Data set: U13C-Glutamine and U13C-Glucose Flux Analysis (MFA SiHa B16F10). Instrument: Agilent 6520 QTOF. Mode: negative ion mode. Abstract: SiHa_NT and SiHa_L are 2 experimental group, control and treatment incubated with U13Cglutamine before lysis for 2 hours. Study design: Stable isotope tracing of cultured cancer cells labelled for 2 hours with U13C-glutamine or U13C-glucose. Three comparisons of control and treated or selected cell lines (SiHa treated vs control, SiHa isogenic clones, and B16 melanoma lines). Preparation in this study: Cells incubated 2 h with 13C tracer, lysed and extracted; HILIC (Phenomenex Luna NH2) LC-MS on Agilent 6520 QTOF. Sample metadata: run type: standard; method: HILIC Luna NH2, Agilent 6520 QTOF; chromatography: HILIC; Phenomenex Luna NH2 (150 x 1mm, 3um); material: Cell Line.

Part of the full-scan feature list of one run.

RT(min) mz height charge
21.66 319.888 8.9e2 -
21.66 463.278 7.7e2 -
21.68 461.293 1.2e3 -
21.68 544.850 9.2e2 -
21.68 171.138 7.1e2 -
21.70 581.358 8.1e2 -
21.70 538.945 7.6e2 -
21.70 418.248 7.5e2 -
21.71 275.882 1.5e3 -
21.71 192.069 1.3e3 -
21.73 406.243 8.3e2 -
21.73 437.970 7.5e2 -
21.73 448.265 7.1e2 -
21.75 432.833 1.2e3 -
21.75 253.018 1.1e3 -
21.75 603.815 7.7e2 -
21.75 659.791 7.2e2 -
21.76 611.788 8.0e2 -
21.76 465.282 7.5e2 -
21.76 491.299 7.1e2 -
21.78 630.795 1.2e3 -
21.78 733.769 9.8e2 -
21.78 562.821 7.9e2 -
21.78 555.816 7.8e2 -
21.80 400.858 1.3e3 -
21.80 390.254 1.2e3 -
21.80 175.956 7.9e2 -
21.81 254.957 1.0e3 -
21.81 362.898 7.8e2 -
21.83 461.287 1.1e3 -
21.83 177.896 1.0e3 -
21.83 176.973 9.8e2 -
21.83 159.893 9.8e2 -
21.83 312.982 9.3e2 -
21.83 381.902 8.8e2 -
21.83 435.276 8.0e2 -
21.83 717.764 7.0e2 -
21.85 358.879 1.5e3 -
21.85 356.996 1.4e3 -
21.85 434.968 9.5e2 -
21.85 288.915 8.7e2 -
21.85 434.289 7.7e2 -
21.85 132.935 7.1e2 -
21.86 593.779 1.1e3 -
21.86 193.053 8.0e2 -
21.88 613.786 1.3e3 -
21.88 233.042 1.1e3 -
21.88 631.792 7.1e2 -
21.90 304.170 9.7e2 -
21.90 318.151 9.2e2 -
21.90 543.854 7.8e2 -
21.90 448.271 7.4e2 -
21.91 286.912 1.5e3 -
21.91 432.835 1.3e3 -
21.91 432.266 1.2e3 -
21.93 492.802 1.1e3 -
21.93 475.300 1.0e3 -
21.93 376.859 1.0e3 -
21.93 235.110 7.5e2 -
21.95 254.906 1.5e3 -
21.95 177.040 1.2e3 -
21.95 210.925 1.1e3 -
21.95 664.787 9.1e2 -
21.96 168.963 1.1e3 -
21.96 406.249 1.1e3 -
21.96 698.762 8.7e2 -
21.98 863.744 7.9e2 -
21.98 576.828 7.3e2 -
22.00 434.299 8.6e2 -
22.00 444.957 8.0e2 3
22.00 276.882 7.9e2 -
22.00 498.864 7.6e2 -
22.01 447.276 1.3e3 -
22.01 544.846 1.2e3 -
22.01 434.972 1.2e3 -
22.01 317.893 1.1e3 -
22.03 174.061 1.6e3 -
22.03 463.275 9.2e2 -
22.05 820.737 8.1e2 -
22.06 598.822 1.3e3 -
22.06 208.071 1.1e3 -
22.06 461.292 1.1e3 -
22.06 576.822 8.8e2 -
22.06 307.080 8.7e2 -
22.06 538.941 8.0e2 -
22.06 840.744 7.8e2 -
22.08 742.759 9.2e2 -
22.10 138.936 1.4e3 -
22.10 233.045 1.3e3 -
22.10 340.896 1.1e3 -
22.10 248.972 1.0e3 -
22.10 422.863 9.0e2 -
22.11 379.908 1.5e3 -
22.11 320.890 8.1e2 -
22.11 340.986 7.1e2 -
22.13 159.892 9.5e2 -
22.13 265.005 8.2e2 -
22.13 492.807 7.5e2 -
22.15 475.307 1.3e3 -
22.15 516.817 1.3e3 -
22.15 362.891 8.5e2 -
22.15 435.284 8.4e2 -
22.16 400.863 1.3e3 -
22.16 544.843 1.1e3 -
22.16 654.763 7.4e2 -
22.16 484.878 7.2e2 -
22.18 417.871 7.1e2 -
22.20 270.888 1.2e3 -
22.20 317.893 1.0e3 -
22.20 522.838 7.1e2 -
22.21 254.956 1.2e3 -
22.21 381.906 1.0e3 -
22.21 198.955 1.0e3 -
22.23 659.791 8.7e2 -
22.23 435.276 8.6e2 -
22.23 406.249 7.6e2 -
22.25 551.819 1.4e3 -
22.25 276.883 1.2e3 -
22.25 702.799 9.1e2 -
22.25 196.995 7.3e2 -
22.26 134.969 1.0e3 -
22.26 475.299 9.3e2 -
22.26 288.911 8.3e2 -
22.26 582.810 7.7e2 -
22.28 192.910 1.5e3 -
22.28 264.007 1.4e3 -
22.28 624.820 9.5e2 -
22.30 233.045 1.2e3 -
22.30 351.861 8.5e2 -
22.30 434.294 7.9e2 -
22.30 503.838 7.5e2 -
22.31 406.245 8.6e2 -
22.31 484.875 7.4e2 -
22.35 195.032 1.5e3 -
22.35 561.813 1.3e3 -
22.36 176.976 1.1e3 -
22.36 276.929 9.1e2 -
22.36 255.230 8.3e2 -
22.38 492.802 1.0e3 -
22.38 340.892 8.9e2 -
22.41 157.123 1.3e3 -
22.41 152.930 8.5e2 -
22.41 351.857 8.4e2 -
22.41 261.125 7.1e2 -
22.43 432.264 1.4e3 -
22.43 390.252 9.7e2 -
22.43 648.811 7.9e2 -
22.43 715.760 7.6e2 -
22.43 271.098 7.2e2 -
22.45 319.888 1.3e3 -
22.45 613.786 1.1e3 -
22.45 317.889 1.0e3 -
22.46 516.823 1.4e3 -
22.46 543.851 1.0e3 -
22.46 208.073 9.7e2 -
22.46 361.190 8.2e2 -
22.46 659.788 7.8e2 1
22.46 641.778 7.7e2 -
22.46 489.295 7.4e2 -
22.48 150.935 1.2e3 -
22.48 562.837 9.7e2 -
22.48 254.959 9.4e2 -
22.48 406.251 8.3e2 -
22.48 576.819 7.6e2 -
22.48 718.758 7.3e2 -
22.50 614.785 1.1e3 -
22.50 193.054 9.9e2 -
22.50 362.894 8.3e2 -
22.50 673.773 7.7e2 -
22.50 785.758 7.5e2 -
22.51 192.909 1.5e3 -
22.51 138.937 1.3e3 -
22.51 475.305 1.1e3 -
22.51 208.071 9.7e2 -
22.51 177.897 9.2e2 -
22.51 444.951 8.4e2 -
22.51 522.838 7.9e2 -
22.51 417.873 7.9e2 -
22.53 264.007 1.5e3 -
22.53 376.855 1.3e3 -
22.53 461.289 9.9e2 -
22.53 725.789 8.1e2 -
22.55 839.744 1.1e3 -
22.56 400.863 1.4e3 -
22.56 265.001 1.2e3 -
22.56 314.890 1.0e3 -
22.56 210.921 8.7e2 -
22.56 717.762 8.6e2 -
22.58 702.800 1.0e3 -
22.58 664.779 9.2e2 -
22.58 362.902 8.0e2 -
22.60 459.831 1.3e3 -
22.60 312.986 1.2e3 -
22.60 120.040 1.1e3 -
22.60 177.036 1.0e3 -
22.60 235.109 9.3e2 -
22.60 543.845 9.3e2 -
22.61 195.031 1.3e3 -
22.61 198.954 1.1e3 -
22.61 270.884 1.1e3 -
